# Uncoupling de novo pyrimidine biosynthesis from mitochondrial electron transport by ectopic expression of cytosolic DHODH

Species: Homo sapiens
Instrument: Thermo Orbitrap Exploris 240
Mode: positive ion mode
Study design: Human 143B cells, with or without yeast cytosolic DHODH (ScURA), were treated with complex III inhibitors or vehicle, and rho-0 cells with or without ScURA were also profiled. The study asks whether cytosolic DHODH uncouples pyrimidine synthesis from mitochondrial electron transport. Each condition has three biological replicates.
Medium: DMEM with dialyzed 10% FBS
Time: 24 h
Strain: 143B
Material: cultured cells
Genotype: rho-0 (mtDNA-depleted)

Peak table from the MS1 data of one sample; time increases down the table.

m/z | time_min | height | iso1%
340.885 | 9.94 | 7.6e4 | -
659.903 | 9.96 | 1.8e5 | -
484.976 | 9.96 | 1.2e5 | -
714.309 | 9.96 | 1.1e5 | 57
474.978 | 9.96 | 6.7e4 | -
714.810 | 9.97 | 1.1e6 | -
259.021 | 9.97 | 9.4e5 | 8
299.014 | 9.97 | 7.0e5 | 7
714.978 | 9.97 | 5.9e5 | -
779.428 | 9.97 | 5.3e5 | -
277.032 | 9.97 | 2.4e5 | -
418.963 | 9.97 | 1.7e5 | -
502.003 | 9.97 | 1.2e5 | -
318.903 | 9.97 | 1.2e5 | -
857.872 | 9.97 | 7.7e4 | -
474.991 | 9.97 | 7.3e4 | -
294.058 | 9.97 | 6.2e4 | -
218.975 | 9.97 | 6.1e4 | -
496.960 | 9.97 | 5.9e4 | -
714.894 | 9.99 | 1.0e6 | -
779.519 | 9.99 | 6.8e5 | -
262.888 | 9.99 | 2.5e5 | -
322.090 | 9.99 | 8.7e4 | -
585.962 | 9.99 | 7.4e4 | -
619.996 | 9.99 | 6.9e4 | -
641.978 | 9.99 | 6.0e4 | -
713.392 | 9.99 | 5.7e4 | -
142.939 | 10.00 | 3.6e5 | -
857.471 | 10.00 | 2.2e5 | -
164.920 | 10.00 | 2.0e5 | -
262.897 | 10.00 | 1.9e5 | -
841.868 | 10.00 | 1.6e5 | -
710.808 | 10.02 | 6.1e4 | -
466.014 | 10.04 | 5.6e5 | 10
284.879 | 10.04 | 7.0e4 | -
768.970 | 10.04 | 6.0e4 | -
382.856 | 10.04 | 5.8e4 | -
715.061 | 10.05 | 3.8e5 | -
487.996 | 10.05 | 1.5e5 | -
715.228 | 10.05 | 1.3e5 | -
